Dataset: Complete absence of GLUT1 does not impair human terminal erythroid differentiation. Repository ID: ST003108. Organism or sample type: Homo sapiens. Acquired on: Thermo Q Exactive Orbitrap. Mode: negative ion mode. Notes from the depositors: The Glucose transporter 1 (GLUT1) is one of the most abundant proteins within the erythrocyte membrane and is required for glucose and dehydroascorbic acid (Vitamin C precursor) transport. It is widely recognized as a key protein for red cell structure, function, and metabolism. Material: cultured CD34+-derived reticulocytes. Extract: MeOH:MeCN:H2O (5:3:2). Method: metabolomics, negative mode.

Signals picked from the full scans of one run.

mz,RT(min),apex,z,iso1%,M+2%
539.326,3.68,1.1e4,-,-,-
140.034,3.68,1.0e4,-,-,-
277.051,3.68,7.0e4,-,-,-
281.248,3.68,6.1e4,-,-,-
245.103,3.68,3.7e4,-,-,-
108.900,3.68,3.5e4,-,-,-
185.154,3.68,2.7e4,-,-,-
155.070,3.68,1.9e4,-,-,-
453.271,3.69,7.0e4,1,33,-
419.151,3.69,6.2e4,1,25,-
589.336,3.69,6.1e4,-,-,-
425.185,3.69,5.3e4,-,-,-
705.479,3.69,4.3e4,2,82,-
171.047,3.69,4.3e4,-,-,-
786.505,3.69,4.0e4,-,-,-
680.575,3.69,3.2e4,-,-,-
735.522,3.69,2.8e4,-,-,-
718.488,3.69,2.6e4,-,-,-
547.422,3.69,2.5e4,-,-,-
343.267,3.69,2.5e4,-,-,-
823.645,3.69,2.2e4,-,-,-
558.333,3.69,2.0e4,-,-,-
755.527,3.69,2.0e4,-,-,-
515.281,3.69,1.9e4,-,-,-
347.094,3.69,1.4e4,-,-,-
129.054,3.70,6.4e4,-,-,-
653.459,3.70,6.0e4,1,55,48
407.265,3.70,5.9e4,-,-,-
709.965,3.70,4.9e4,-,-,-
569.328,3.70,4.8e4,-,-,-
790.537,3.70,3.6e4,-,-,-
772.528,3.70,3.5e4,1,48,-
513.358,3.70,3.5e4,-,-,-
692.472,3.70,3.4e4,2,83,-
709.462,3.70,2.8e4,-,-,-
821.647,3.70,2.6e4,-,-,-
673.460,3.70,2.6e4,2,81,-
842.546,3.70,2.4e4,-,-,-
367.215,3.70,2.0e4,-,-,-
97.064,3.70,1.9e4,-,-,-
707.477,3.70,1.8e4,-,-,-
403.288,3.70,1.7e4,-,-,-
216.853,3.70,7.2e4,-,-,-
794.570,3.70,6.6e4,1,32,-
843.550,3.70,5.6e4,1,51,-
700.528,3.70,5.2e4,1,62,-
726.544,3.70,4.9e4,1,41,-
722.972,3.70,4.6e4,-,-,-
819.549,3.70,4.5e4,1,52,-
852.577,3.70,4.5e4,1,52,-
785.670,3.70,3.9e4,1,71,-
745.551,3.70,3.5e4,-,-,-
764.556,3.70,3.5e4,1,58,-
898.491,3.70,3.4e4,1,55,-
461.116,3.70,3.2e4,-,-,-
736.492,3.70,2.9e4,-,-,-
299.044,3.70,2.7e4,-,-,-
722.471,3.70,2.5e4,-,-,-
169.086,3.70,2.3e4,-,-,-
874.492,3.70,2.3e4,-,-,-
200.985,3.70,2.3e4,-,-,-
696.957,3.70,2.2e4,-,-,-
233.154,3.70,2.2e4,-,-,-
819.496,3.70,2.1e4,-,-,-
850.468,3.70,2.0e4,-,-,-
139.014,3.70,2.0e4,-,-,-
746.513,3.70,2.0e4,-,-,-
259.118,3.70,1.9e4,-,-,-
788.519,3.70,1.8e4,-,-,-
217.853,3.70,1.8e4,-,-,-
279.233,3.70,1.8e4,-,-,-
213.076,3.70,1.6e4,-,-,-
184.061,3.70,1.4e4,-,-,-
728.560,3.71,5.9e4,1,43,-
215.092,3.71,5.7e4,-,-,-
138.018,3.71,5.6e4,-,-,-
285.083,3.71,5.3e4,-,-,-
159.047,3.71,4.8e4,-,-,-
288.072,3.71,4.7e4,-,-,-
240.058,3.71,4.4e4,-,-,-
114.018,3.71,4.0e4,-,-,-
297.047,3.71,4.0e4,-,-,-
161.934,3.71,3.7e4,-,-,-
866.591,3.71,3.7e4,1,52,-
762.508,3.71,3.4e4,1,44,-
866.464,3.71,3.3e4,-,-,-
71.012,3.71,3.0e4,-,-,-
832.607,3.71,3.0e4,-,-,-
568.362,3.71,2.9e4,-,-,-
844.607,3.71,2.8e4,-,-,-
804.612,3.71,2.8e4,-,-,-
790.596,3.71,2.8e4,1,81,-
127.075,3.71,2.6e4,-,-,-
273.134,3.71,2.5e4,-,-,-
780.594,3.71,2.4e4,-,-,-
695.466,3.71,2.2e4,-,-,-
205.053,3.71,2.2e4,-,-,-
191.107,3.71,2.2e4,-,-,-
150.988,3.71,2.1e4,-,-,-
219.087,3.71,2.1e4,-,-,-
470.261,3.71,2.1e4,-,-,-
562.351,3.71,2.0e4,-,-,-
468.135,3.71,1.8e4,-,-,-
158.081,3.71,1.7e4,-,-,-
227.092,3.71,1.6e4,-,-,-
118.898,3.71,1.6e4,-,-,-
241.108,3.71,1.6e4,-,-,-
191.074,3.71,1.6e4,-,-,-
112.039,3.71,1.5e4,-,-,-
228.204,3.71,1.4e4,-,-,-
205.159,3.71,1.3e4,-,-,-
170.081,3.71,1.3e4,-,-,-
231.087,3.72,3.5e4,-,-,-
142.924,3.72,3.3e4,-,-,-
146.045,3.72,2.1e4,-,-,-
130.050,3.72,2.0e4,-,-,-
271.119,3.72,1.3e4,-,-,-
253.217,3.72,5.3e4,-,-,-
788.545,3.72,3.7e4,-,-,-
189.058,3.72,3.2e4,-,-,-
786.531,3.72,2.6e4,-,-,-
202.046,3.72,2.2e4,-,-,-
168.033,3.72,1.9e4,-,-,-
257.103,3.72,1.9e4,-,-,-
438.299,3.72,1.7e4,-,-,-
257.139,3.72,1.6e4,-,-,-
910.455,3.72,1.4e4,-,-,-
116.034,3.73,6.4e4,-,-,-
152.985,3.73,5.3e4,-,-,-
138.889,3.73,4.9e4,-,-,-
341.109,3.73,3.9e4,-,-,-
582.378,3.73,3.1e4,-,-,-
175.042,3.73,3.1e4,-,-,-
759.566,3.73,2.9e4,1,56,-
179.037,3.73,2.6e4,-,-,-
832.511,3.73,2.5e4,-,-,-
163.042,3.73,2.4e4,-,-,-
159.040,3.73,2.4e4,-,-,-
243.123,3.73,2.3e4,-,-,-
229.108,3.73,2.3e4,-,-,-
229.071,3.73,2.2e4,-,-,-
733.551,3.73,2.2e4,-,-,-
231.123,3.73,2.1e4,-,-,-
132.029,3.73,2.0e4,-,-,-
273.098,3.73,1.7e4,-,-,-
144.044,3.73,1.3e4,-,-,-
85.028,3.74,5.3e4,-,-,-
93.000,3.74,4.7e4,-,-,-
187.060,3.74,4.7e4,-,-,-
173.044,3.74,4.2e4,-,-,-
170.045,3.74,3.8e4,-,-,-
171.065,3.74,3.3e4,-,-,-
185.081,3.74,3.2e4,-,-,-
156.065,3.74,2.2e4,-,-,-
102.018,3.74,1.9e4,-,-,-
155.045,3.74,1.9e4,-,-,-
83.049,3.74,1.8e4,-,-,-
99.044,3.74,1.7e4,-,-,-
189.076,3.74,1.7e4,-,-,-
118.028,3.74,1.7e4,-,-,-
195.044,3.74,1.6e4,-,-,-
112.003,3.74,1.4e4,-,-,-
149.008,3.74,7.1e4,-,-,-
131.034,3.74,7.0e4,-,-,-
111.019,3.74,6.4e4,-,-,-
183.044,3.74,6.4e4,-,-,-
115.039,3.74,6.3e4,-,-,-
203.022,3.74,5.8e4,-,-,-
236.971,3.74,5.5e4,-,-,-
143.070,3.74,5.1e4,-,-,-
121.943,3.74,4.9e4,-,-,-
185.060,3.74,4.8e4,-,-,-
222.976,3.74,4.6e4,-,-,-
166.039,3.74,4.1e4,-,-,-
554.346,3.74,3.8e4,-,-,-
142.050,3.74,3.8e4,-,-,-
101.023,3.74,3.7e4,-,-,-
241.056,3.74,3.4e4,-,-,-
104.952,3.74,3.3e4,-,-,-
101.059,3.74,3.2e4,-,-,-
169.065,3.74,2.8e4,-,-,-
74.989,3.74,2.6e4,-,-,-
540.330,3.74,2.3e4,-,-,-
103.039,3.74,2.2e4,-,-,-
114.055,3.74,2.2e4,-,-,-
201.905,3.74,2.0e4,-,-,-
159.101,3.74,1.6e4,-,-,-
144.065,3.74,1.6e4,-,-,-
110.023,3.74,1.4e4,-,-,-
150.001,3.74,8.9e3,-,-,-
115.075,3.75,7.2e4,-,-,-
125.899,3.75,7.1e4,-,-,-
73.028,3.75,6.8e4,-,-,-
165.018,3.75,6.3e4,-,-,-
199.170,3.75,5.8e4,-,-,-
88.039,3.75,5.5e4,-,-,-
236.992,3.75,5.0e4,-,-,-
161.044,3.75,5.0e4,-,-,-
130.086,3.75,4.8e4,-,-,-
743.139,3.75,4.4e4,1,64,55
224.027,3.75,4.3e4,-,-,-
98.023,3.75,4.0e4,-,-,-
142.974,3.75,3.6e4,-,-,-
153.867,3.75,3.4e4,-,-,-
190.014,3.75,3.3e4,-,-,-
161.034,3.75,3.1e4,-,-,-
131.070,3.75,2.9e4,-,-,-
314.078,3.75,2.8e4,-,-,-
174.886,3.75,2.7e4,-,-,-
129.018,3.75,2.7e4,-,-,-
192.958,3.75,2.7e4,-,-,-
100.002,3.75,2.7e4,-,-,-
243.160,3.75,2.7e4,-,-,-
225.025,3.75,2.7e4,-,-,-
118.968,3.75,2.6e4,-,-,-
127.896,3.75,2.6e4,-,-,-
95.024,3.75,2.5e4,-,-,-
74.023,3.75,2.5e4,-,-,-
145.086,3.75,2.3e4,-,-,-
122.022,3.75,2.3e4,-,-,-
87.044,3.75,2.3e4,-,-,-
229.144,3.75,2.1e4,-,-,-
163.060,3.75,2.0e4,-,-,-
151.039,3.75,1.9e4,-,-,-
115.002,3.75,1.7e4,-,-,-
119.033,3.75,1.6e4,-,-,-
135.044,3.75,1.5e4,-,-,-
183.102,3.75,1.4e4,-,-,-
138.969,3.76,6.7e4,-,-,-
156.942,3.76,6.4e4,-,-,-
234.920,3.76,6.1e4,-,-,-
242.903,3.76,5.8e4,-,-,-
131.016,3.76,5.2e4,-,-,-
279.870,3.76,5.2e4,-,-,-
155.001,3.76,5.1e4,-,-,-
204.941,3.76,4.5e4,-,-,-
482.254,3.76,4.1e4,2,47,-
241.907,3.76,4.0e4,-,-,-
319.884,3.76,3.7e4,-,-,-
242.176,3.76,3.6e4,-,-,-
261.025,3.76,2.8e4,-,-,-
315.893,3.76,2.5e4,-,-,-
159.029,3.76,2.3e4,-,-,-
185.117,3.76,2.3e4,-,-,-
164.926,3.76,2.1e4,-,-,-
199.133,3.76,1.8e4,-,-,-
315.075,3.76,1.8e4,-,-,-
182.936,3.76,1.8e4,-,-,-
319.918,3.76,1.8e4,-,-,-
181.940,3.76,1.7e4,-,-,-
580.362,3.76,1.7e4,-,-,-
160.024,3.76,1.3e4,-,-,-
215.993,3.76,1.2e4,-,-,-
147.945,3.76,1.1e4,-,-,-
284.914,3.76,6.7e4,-,-,-
200.949,3.76,6.7e4,-,-,-
103.002,3.76,6.1e4,-,-,-
85.006,3.76,6.0e4,-,-,-
280.866,3.76,5.7e4,-,-,-
416.814,3.76,5.6e4,-,-,-
378.852,3.76,5.5e4,-,-,-
301.907,3.76,5.0e4,-,-,-
376.856,3.76,4.8e4,1,28,-
201.949,3.76,4.7e4,-,-,-
360.839,3.76,4.3e4,-,-,-
418.810,3.76,4.2e4,-,-,-
154.918,3.76,3.9e4,-,-,-
179.943,3.76,3.6e4,-,-,-
358.844,3.76,3.3e4,-,-,-
144.973,3.76,3.1e4,-,-,-
213.149,3.76,2.2e4,-,-,-
306.076,3.76,2.1e4,-,-,-
203.944,3.76,2.1e4,-,-,-
143.977,3.76,1.2e4,-,-,-
155.946,3.76,1.2e4,-,-,-
98.954,3.77,5.5e4,-,-,-
299.912,3.77,4.2e4,-,-,-
124.967,3.77,4.1e4,-,-,-
78.964,3.77,3.5e4,-,-,-
164.888,3.77,3.0e4,-,-,-
162.887,3.77,2.4e4,-,-,-
158.889,3.77,2.1e4,-,-,-
254.961,3.77,1.9e4,-,-,-
256.922,3.77,1.6e4,-,-,-
337.796,3.77,1.1e4,-,-,-
118.941,3.78,3.2e4,-,-,-
140.982,3.78,2.8e4,-,-,-
173.956,3.78,2.7e4,-,-,-
314.894,3.78,2.6e4,-,-,-
374.860,3.78,2.4e4,-,-,-
296.883,3.78,2.4e4,-,-,-
231.175,3.78,2.3e4,-,-,-
141.981,3.78,2.1e4,-,-,-
99.970,3.78,2.1e4,-,-,-
161.888,3.78,2.1e4,-,-,-
320.062,3.78,1.8e4,-,-,-
346.056,3.78,1.8e4,-,-,-
112.936,3.78,1.7e4,-,-,-
265.148,3.78,1.7e4,-,-,-
350.210,3.78,1.7e4,-,-,-
302.052,3.78,1.6e4,-,-,-
236.877,3.78,1.4e4,-,-,-
452.174,3.78,1.4e4,-,-,-
842.552,3.78,1.2e4,-,-,-
294.887,3.78,1.1e4,-,-,-
170.978,3.78,7.7e3,-,-,-
133.013,3.79,3.1e4,-,-,-
340.796,3.79,1.8e4,-,-,-
134.915,3.79,1.8e4,-,-,-
204.903,3.79,9.7e3,-,-,-
160.892,3.79,7.0e4,-,-,-
159.893,3.79,6.3e4,-,-,-
156.894,3.79,6.3e4,-,-,-
239.871,3.79,5.8e4,-,-,-
352.856,3.79,4.9e4,-,-,-
478.167,3.79,4.2e4,1,25,-
164.894,3.79,3.8e4,-,-,-
161.893,3.79,3.8e4,-,-,-
158.892,3.79,3.5e4,-,-,-
460.245,3.79,2.7e4,-,-,-
436.200,3.79,2.4e4,-,-,-
476.219,3.79,2.1e4,-,-,-
132.945,3.79,1.4e4,-,-,-
338.795,3.79,1.4e4,-,-,-
122.023,3.79,1.2e4,-,-,-
263.475,3.79,1.1e4,-,-,-
172.141,3.79,1.1e4,-,-,-
158.992,3.79,9.1e3,-,-,-
306.857,3.79,8.9e3,-,-,-
818.556,3.79,8.7e3,-,-,-
616.471,3.79,8.5e3,-,-,-
310.855,3.79,8.2e3,-,-,-
221.081,3.79,7.4e3,-,-,-
77.968,3.79,7.3e3,-,-,-
192.911,3.80,6.9e4,-,-,-
236.870,3.80,6.2e4,-,-,-
242.872,3.80,5.6e4,-,-,-
111.007,3.80,3.9e4,-,-,-
138.909,3.80,3.5e4,-,-,-
217.853,3.80,3.1e4,-,-,-
95.979,3.80,2.9e4,-,-,-
426.022,3.80,2.7e4,-,-,-
763.561,3.80,2.4e4,1,41,-
314.336,3.80,2.2e4,-,-,-
271.228,3.80,1.8e4,-,-,-
400.223,3.80,1.8e4,-,-,-
199.953,3.80,1.7e4,-,-,-
80.010,3.80,1.6e4,-,-,-
234.936,3.80,1.5e4,-,-,-
240.081,3.80,1.4e4,-,-,-
132.922,3.80,1.4e4,-,-,-
392.257,3.80,1.3e4,-,-,-
113.950,3.80,1.3e4,-,-,-
274.353,3.80,1.3e4,-,-,-
311.169,3.80,1.2e4,-,-,-
339.796,3.80,1.1e4,-,-,-
312.898,3.80,1.1e4,-,-,-
260.917,3.80,9.6e3,-,-,-
321.081,3.80,9.2e3,-,-,-
456.219,3.80,8.9e3,-,-,-
87.018,3.80,7.8e3,-,-,-
150.988,3.80,7.6e3,-,-,-
241.870,3.80,7.0e3,-,-,-
302.908,3.81,3.1e4,-,-,-
154.974,3.81,1.5e4,-,-,-
220.887,3.81,1.1e4,-,-,-
184.985,3.82,1.0e4,-,-,-
137.995,3.83,3.3e4,-,-,-
161.099,3.83,2.8e4,-,-,-
74.960,3.83,2.1e4,-,-,-
180.951,3.83,1.1e4,-,-,-
119.000,3.83,8.9e3,-,-,-
108.020,3.83,8.4e3,-,-,-
96.976,3.83,8.3e3,-,-,-
344.918,3.83,7.2e3,-,-,-
218.852,3.83,7.0e3,-,-,-
196.983,3.83,7.0e3,-,-,-
138.986,3.83,5.7e3,-,-,-
272.883,3.83,7.1e4,-,-,-
166.974,3.83,5.9e4,-,-,-
286.934,3.83,4.2e4,-,-,-
505.988,3.83,3.6e4,1,14,-
354.319,3.83,3.6e4,-,-,-
258.921,3.83,3.3e4,-,-,-
139.974,3.83,2.5e4,-,-,-
154.883,3.83,2.1e4,-,-,-
95.984,3.83,1.8e4,-,-,-
236.887,3.83,1.7e4,-,-,-
214.859,3.83,1.4e4,-,-,-
338.893,3.83,1.3e4,-,-,-
364.877,3.83,1.1e4,-,-,-
324.919,3.83,1.0e4,-,-,-
330.919,3.83,9.4e3,-,-,-
406.273,3.83,7.9e3,-,-,-
222.931,3.83,5.6e3,-,-,-
124.039,3.83,4.4e3,-,-,-
358.838,3.84,7.1e3,-,-,-
125.034,3.84,5.0e3,-,-,-
230.916,3.84,4.7e3,-,-,-
276.931,3.85,1.8e4,-,-,-
